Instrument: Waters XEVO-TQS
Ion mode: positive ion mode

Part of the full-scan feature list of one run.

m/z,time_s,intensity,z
699.935,470,4.8e7,-
510.626,470,4.8e7,-
700.832,470,4.7e7,-
510.113,470,4.5e7,-
509.921,470,4.4e7,-
510.690,470,4.0e7,-
700.960,470,3.9e7,-
701.024,470,3.8e7,-
744.813,470,3.8e7,-
744.749,470,3.8e7,-
701.088,470,3.7e7,-
788.729,470,3.6e7,-
743.980,470,3.5e7,-
612.740,476,4.3e7,-
612.804,476,3.5e7,-
612.932,476,3.4e7,-
612.676,478,4.1e7,-
568.438,480,4.5e7,-
568.310,480,4.4e7,-
568.374,480,4.3e7,-
568.246,480,4.2e7,-
568.502,480,4.1e7,-
568.054,480,4.0e7,-
568.118,480,4.0e7,-
567.990,480,3.6e7,-
568.566,480,3.6e7,-
584.635,480,3.5e7,-
414.525,482,4.7e7,-
416.958,482,4.6e7,-
417.086,482,4.2e7,-
417.214,482,4.0e7,-
568.182,482,4.0e7,-
251.443,484,8.5e7,-
253.428,484,3.9e7,-
253.556,486,6.7e7,-
253.492,486,5.4e7,-
254.325,486,5.0e7,-
254.389,486,3.4e7,-
252.468,486,3.2e7,-
423.937,486,3.2e7,-
